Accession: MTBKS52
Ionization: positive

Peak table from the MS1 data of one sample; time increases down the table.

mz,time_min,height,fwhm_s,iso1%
611.625,15.47,2.5e1,4,-
456.446,15.47,1.3e1,5,-
568.566,15.48,4.7e1,5,-
526.530,15.48,4.3e1,9,-
103.957,15.48,2.4e1,16,-
666.691,15.48,2.2e1,7,-
714.670,15.48,2.0e1,4,-
492.446,15.48,2.0e1,5,-
584.601,15.48,2.0e1,6,-
301.138,15.48,1.5e1,4,-
313.904,15.48,1.4e1,4,-
648.626,15.49,4.5e1,7,-
534.499,15.49,3.9e1,8,-
520.476,15.49,3.3e1,8,-
575.525,15.49,2.0e1,9,-
158.966,15.49,2.0e1,7,-
569.586,15.49,1.9e1,4,-
661.635,15.49,1.9e1,5,-
629.576,15.49,1.6e1,3,-
632.610,15.50,4.8e1,8,-
645.616,15.50,1.9e1,4,-
615.569,15.50,1.6e1,6,-
533.475,15.50,1.6e1,4,-
185.118,15.50,1.5e1,5,-
142.990,15.51,3.5e1,22,-
591.564,15.51,3.3e1,5,-
676.655,15.51,3.0e1,9,-
651.650,15.51,2.8e1,6,-
598.517,15.51,2.7e1,7,-
614.555,15.51,2.6e1,5,-
413.278,15.51,2.5e1,5,-
705.696,15.51,1.5e1,5,-
286.907,15.51,1.4e1,7,-
383.271,15.52,3.8e1,10,-
600.549,15.52,3.6e1,9,-
609.609,15.52,3.6e1,3,-
579.569,15.52,3.6e1,6,-
441.305,15.52,3.2e1,5,-
620.597,15.53,5.9e1,11,-
562.530,15.53,5.8e1,6,-
548.514,15.53,4.9e1,12,-
648.639,15.53,4.8e1,5,-
588.543,15.53,4.5e1,5,-
553.540,15.53,3.6e1,10,-
603.557,15.53,3.2e1,10,-
623.626,15.53,2.7e1,7,-
527.532,15.53,2.6e1,8,-
681.703,15.53,1.3e1,4,-
170.096,15.53,1.0e1,4,-
182.964,15.53,5.7e1,17,-
672.626,15.53,3.6e1,6,-
512.511,15.53,3.5e1,15,-
565.549,15.53,3.3e1,9,-
245.882,15.53,3.3e1,19,-
498.498,15.53,3.1e1,7,-
506.463,15.53,3.0e1,3,-
577.540,15.53,3.0e1,8,-
229.145,15.53,1.6e1,7,-
526.522,15.54,4.6e1,3,-
522.492,15.54,4.2e1,3,-
605.567,15.54,2.9e1,7,-
642.586,15.54,2.5e1,3,-
492.454,15.54,2.1e1,3,-
716.695,15.54,1.9e1,10,-
286.901,15.54,1.8e1,5,-
652.565,15.54,1.6e1,5,-
450.380,15.54,1.3e1,5,-
610.617,15.55,4.7e1,19,-
145.955,15.55,4.6e1,11,-
660.636,15.55,3.8e1,24,-
593.571,15.55,3.6e1,10,-
688.674,15.55,2.6e1,10,-
619.599,15.55,2.6e1,6,-
468.456,15.55,1.5e1,3,-
734.749,15.55,1.1e1,4,-
534.495,15.56,4.6e1,13,-
666.678,15.56,2.5e1,8,-
583.583,15.56,2.0e1,8,-
500.508,15.56,1.8e1,9,-
586.526,15.57,3.4e1,9,-
652.663,15.57,3.3e1,6,-
508.480,15.57,3.2e1,4,-
621.606,15.57,3.2e1,14,-
584.609,15.57,2.3e1,5,-
525.524,15.57,2.1e1,6,-
694.706,15.57,1.8e1,3,-
513.516,15.57,1.8e1,6,-
531.459,15.57,1.7e1,5,-
565.542,15.58,3.6e1,3,-
628.570,15.58,3.2e1,3,-
601.550,15.58,2.4e1,6,-
482.472,15.58,2.3e1,6,-
700.678,15.58,2.2e1,4,-
544.484,15.58,2.0e1,4,-
519.460,15.58,1.7e1,4,-
559.494,15.58,1.4e1,5,-
543.452,15.58,1.2e1,4,-
782.550,15.58,1.1e1,3,-
549.512,15.58,2.7e1,4,-
702.670,15.58,2.7e1,13,-
453.784,15.58,2.6e1,5,-
629.563,15.58,2.0e1,5,-
514.524,15.58,2.0e1,16,-
559.481,15.58,1.4e1,4,-
156.992,15.58,1.3e1,7,-
705.469,15.58,1.3e1,5,-
507.465,15.58,1.1e1,5,-
576.543,15.59,5.8e1,9,-
662.649,15.59,4.7e1,6,-
600.417,15.59,4.5e1,4,41
690.680,15.59,4.1e1,21,-
686.655,15.59,3.1e1,5,-
406.324,15.60,5.5e1,9,-
563.531,15.60,3.9e1,12,-
581.583,15.60,3.0e1,4,-
511.503,15.60,2.3e1,7,-
698.647,15.60,1.9e1,7,-
647.623,15.61,2.7e1,13,-
484.472,15.61,2.3e1,2,-
617.563,15.61,2.1e1,6,-
167.986,15.61,1.7e1,8,-
693.702,15.61,1.7e1,4,-
507.278,15.61,1.4e1,5,-
158.963,15.61,1.3e1,5,-
638.649,15.62,3.9e1,3,-
223.987,15.62,3.2e1,22,-
558.493,15.62,2.5e1,13,-
677.663,15.62,2.5e1,5,-
704.685,15.62,2.3e1,4,-
515.342,15.62,1.7e1,7,-
621.425,15.62,1.1e1,4,-
574.525,15.63,4.7e1,15,-
145.953,15.63,4.3e1,12,-
560.514,15.63,4.3e1,5,-
666.670,15.63,3.9e1,7,-
546.493,15.63,3.3e1,21,42
413.262,15.63,3.0e1,13,-
617.584,15.63,2.4e1,5,-
649.635,15.64,3.1e1,3,-
509.475,15.64,2.0e1,6,-
612.645,15.64,1.9e1,5,-
497.479,15.64,1.6e1,8,-
102.128,15.64,1.6e1,4,-
100.959,15.64,1.5e1,5,-
715.192,15.64,1.3e1,8,-
646.624,15.64,4.5e1,11,-
678.675,15.64,3.9e1,8,-
581.577,15.64,3.6e1,4,-
619.586,15.64,3.4e1,2,-
615.544,15.64,2.7e1,4,-
682.628,15.64,2.5e1,5,-
689.671,15.64,2.1e1,7,-
675.660,15.64,1.9e1,3,-
717.675,15.64,1.5e1,5,-
499.500,15.64,1.4e1,4,-
754.704,15.64,1.1e1,6,-
602.560,15.65,5.2e1,9,-
548.521,15.65,4.1e1,3,-
565.545,15.65,3.4e1,4,-
672.637,15.65,3.0e1,2,-
575.516,15.65,2.7e1,8,-
114.012,15.65,1.8e1,6,-
217.104,15.65,1.1e1,5,-
144.983,15.66,5.7e1,6,-
510.495,15.66,5.5e1,25,-
932.616,15.66,4.4e1,6,-
567.558,15.66,4.0e1,6,-
628.578,15.66,3.6e1,8,-
671.613,15.66,2.0e1,9,-
470.464,15.66,1.9e1,5,-
653.676,15.66,1.8e1,5,-
103.959,15.66,1.7e1,4,-
554.556,15.67,5.9e1,8,-
582.594,15.67,5.7e1,10,-
650.648,15.67,5.3e1,4,-
596.603,15.67,4.9e1,14,62
579.555,15.67,4.1e1,6,-
593.578,15.67,3.9e1,6,-
645.601,15.67,3.2e1,8,-
623.622,15.67,3.2e1,2,-
284.911,15.67,2.8e1,11,-
480.451,15.67,2.7e1,5,-
229.137,15.67,2.2e1,3,-
679.677,15.67,2.1e1,3,-
714.671,15.67,2.0e1,3,-
301.140,15.67,1.8e1,5,-
492.448,15.67,1.8e1,5,-
728.701,15.67,1.3e1,4,-
157.082,15.67,1.1e1,9,-
563.525,15.68,4.6e1,11,-
338.344,15.68,4.3e1,10,-
589.543,15.68,3.5e1,13,-
619.593,15.68,3.2e1,3,-
482.463,15.68,2.9e1,8,-
706.713,15.68,2.7e1,7,-
640.562,15.68,2.4e1,9,-
484.480,15.68,2.3e1,8,-
782.561,15.68,2.2e1,4,-
712.678,15.68,1.5e1,5,-
182.194,15.68,1.4e1,6,-
124.087,15.68,1.2e1,6,-
338.338,15.69,5.7e1,9,-
591.538,15.69,5.0e1,5,-
406.329,15.69,4.7e1,6,-
939.597,15.69,4.1e1,9,-
595.590,15.69,4.0e1,15,-
605.577,15.69,3.6e1,11,-
603.557,15.69,3.3e1,8,-
614.565,15.69,3.3e1,12,-
674.646,15.69,3.3e1,7,-
933.609,15.69,2.2e1,5,-
117.963,15.69,1.4e1,5,-
100.955,15.69,1.2e1,12,-
652.666,15.69,3.7e1,3,-
165.988,15.69,3.0e1,4,-
556.567,15.69,1.9e1,2,-
740.718,15.69,1.4e1,4,-
577.546,15.70,4.1e1,13,-
520.484,15.70,3.4e1,14,-
686.647,15.70,3.1e1,8,-
693.669,15.70,2.5e1,3,-
598.615,15.70,2.5e1,5,-
527.534,15.70,2.1e1,7,-
673.626,15.70,1.9e1,6,-
582.463,15.70,1.2e1,7,-
551.530,15.71,3.4e1,15,-
570.579,15.71,2.7e1,3,-
494.463,15.71,2.6e1,15,-
716.705,15.71,2.4e1,4,-
657.603,15.71,1.7e1,3,-
138.977,15.71,1.6e1,8,-
100.010,15.72,2.9e1,15,-
569.582,15.72,2.7e1,7,-
558.506,15.72,2.3e1,4,-
514.533,15.72,1.9e1,6,-
927.233,15.72,1.7e1,6,-
646.612,15.73,5.4e1,4,-
522.496,15.73,5.4e1,33,-
602.555,15.73,5.0e1,6,-
662.657,15.73,5.0e1,4,-
730.708,15.73,3.2e1,7,-
642.593,15.73,3.1e1,6,-
637.639,15.73,3.1e1,4,-
165.993,15.73,2.5e1,8,-
511.498,15.73,2.1e1,5,-
667.668,15.73,2.0e1,6,-
584.498,15.73,1.9e1,5,-
524.405,15.73,1.7e1,5,-
644.609,15.74,3.9e1,3,-
572.514,15.74,3.2e1,9,-
498.494,15.74,2.9e1,6,-
573.394,15.74,2.9e1,5,-
700.679,15.74,2.6e1,4,-
629.564,15.74,2.2e1,8,-
506.469,15.74,2.0e1,4,-
265.960,15.74,1.1e1,6,-
658.621,15.75,3.8e1,8,66
621.615,15.75,3.4e1,4,-
623.615,15.75,3.2e1,7,-
656.600,15.75,2.8e1,4,-
586.523,15.75,2.7e1,6,-
568.426,15.75,1.8e1,4,-
567.571,15.75,3.7e1,6,-
599.516,15.75,2.2e1,5,-
703.685,15.75,2.2e1,16,-
519.471,15.75,1.6e1,8,-
513.509,15.75,1.5e1,7,-
105.952,15.75,1.3e1,7,-
628.567,15.76,4.4e1,7,-
565.539,15.76,4.2e1,3,-
485.344,15.76,3.8e1,6,-
560.503,15.76,3.4e1,3,-
546.502,15.76,3.3e1,10,-
686.638,15.76,2.8e1,5,-
584.593,15.76,2.5e1,4,-
599.399,15.76,1.6e1,7,-
102.092,15.76,1.1e1,4,-
624.636,15.77,4.7e1,3,-
676.662,15.77,4.5e1,12,-
672.630,15.77,3.8e1,4,-
674.652,15.77,3.2e1,4,-
542.556,15.77,3.0e1,12,-
684.642,15.77,2.3e1,6,-
813.518,15.77,1.2e1,3,-
602.563,15.78,5.7e1,6,-
660.631,15.78,4.7e1,13,-
520.479,15.78,3.0e1,5,-
706.683,15.78,2.9e1,4,-
506.459,15.78,2.8e1,5,-
645.610,15.78,2.8e1,6,-
555.573,15.78,2.6e1,3,-
561.506,15.78,2.2e1,6,-
114.014,15.78,1.9e1,8,-
715.194,15.78,1.8e1,4,-
570.489,15.78,1.7e1,5,-
571.487,15.78,1.4e1,5,-
170.096,15.78,1.0e1,3,-
610.618,15.79,5.7e1,3,-
646.624,15.79,5.3e1,5,-
182.961,15.79,3.8e1,11,-
656.610,15.79,3.1e1,3,-
693.677,15.79,2.3e1,5,-
689.672,15.79,2.1e1,4,-
607.590,15.80,4.7e1,9,-
593.579,15.80,4.6e1,10,-
526.527,15.80,4.6e1,12,-
565.553,15.80,4.2e1,3,-
338.336,15.80,4.2e1,14,-
508.476,15.80,4.0e1,26,-
690.685,15.80,3.8e1,4,-
529.376,15.80,3.6e1,4,-
567.342,15.80,1.4e1,8,-
129.990,15.80,1.4e1,4,-
413.258,15.80,3.7e1,4,-
625.630,15.80,2.5e1,9,-
586.542,15.80,2.4e1,3,-
734.733,15.80,1.9e1,3,-
715.678,15.80,1.8e1,6,-
478.433,15.80,1.3e1,5,-
664.660,15.81,4.6e1,7,-
567.561,15.81,4.5e1,7,-
631.591,15.81,3.6e1,6,-
694.710,15.81,2.4e1,4,-
601.549,15.81,2.1e1,8,-
689.672,15.81,2.1e1,4,-
102.129,15.81,1.8e1,4,-
518.474,15.81,1.7e1,3,-
533.473,15.81,1.4e1,5,-
697.631,15.81,1.3e1,5,-
655.585,15.81,1.3e1,4,-
519.456,15.81,1.3e1,3,-
138.984,15.81,1.1e1,4,-
619.587,15.82,4.5e1,11,-
537.513,15.82,3.1e1,12,-
587.517,15.82,2.8e1,8,-
470.470,15.82,1.6e1,7,-
516.447,15.82,1.5e1,6,-
588.542,15.83,5.4e1,29,-
642.585,15.83,3.3e1,7,-
229.140,15.83,2.4e1,4,-
436.352,15.83,2.3e1,7,-
513.521,15.83,1.5e1,3,-
226.947,15.83,1.5e1,9,-
521.480,15.83,1.4e1,4,-
136.023,15.83,1.3e1,21,-
610.609,15.84,5.3e1,4,-
660.643,15.84,4.6e1,2,-
704.689,15.84,3.4e1,12,-
556.569,15.84,3.3e1,8,-
558.502,15.84,3.2e1,15,-
669.617,15.84,2.2e1,4,-
471.325,15.84,2.1e1,4,-
690.676,15.85,4.7e1,11,-
649.646,15.85,3.6e1,13,-
732.730,15.85,2.2e1,8,-
518.460,15.85,2.2e1,8,-
453.783,15.85,1.2e1,8,-
444.451,15.85,1.1e1,6,-
662.653,15.86,5.1e1,7,56
609.604,15.86,4.1e1,6,-
621.609,15.86,3.5e1,3,-
702.685,15.86,3.3e1,11,-
711.462,15.86,2.8e1,4,-
691.666,15.86,2.0e1,6,-
486.344,15.86,2.0e1,7,-
573.389,15.86,1.5e1,3,-
499.499,15.86,1.3e1,8,-
503.427,15.86,1.0e1,5,-
565.545,15.86,4.9e1,7,-
551.527,15.86,3.9e1,4,-
595.577,15.86,3.5e1,6,-
496.479,15.86,3.4e1,10,48
494.452,15.86,2.8e1,6,-
597.594,15.86,2.4e1,5,-
600.418,15.86,2.3e1,3,-
547.492,15.86,1.8e1,6,-
515.354,15.86,1.6e1,5,-
683.642,15.86,1.4e1,3,-
529.540,15.86,1.1e1,3,-
652.666,15.87,3.8e1,8,-
140.996,15.87,3.4e1,5,-
688.659,15.87,3.0e1,5,-
599.409,15.87,3.0e1,8,-
718.711,15.87,2.8e1,4,-
485.338,15.88,5.7e1,10,-
512.515,15.88,4.2e1,19,37
575.521,15.88,3.3e1,7,-
700.654,15.88,3.3e1,5,-
587.518,15.88,3.0e1,3,-
570.596,15.88,2.6e1,5,-
273.171,15.88,1.9e1,7,-
509.482,15.88,1.8e1,7,-
457.292,15.88,1.4e1,5,-
686.646,15.89,3.7e1,11,-
563.518,15.89,3.5e1,4,-
555.569,15.89,3.2e1,4,-
520.478,15.89,3.0e1,5,-
629.572,15.89,2.2e1,4,-
647.421,15.89,1.5e1,3,-
186.148,15.89,1.2e1,3,-
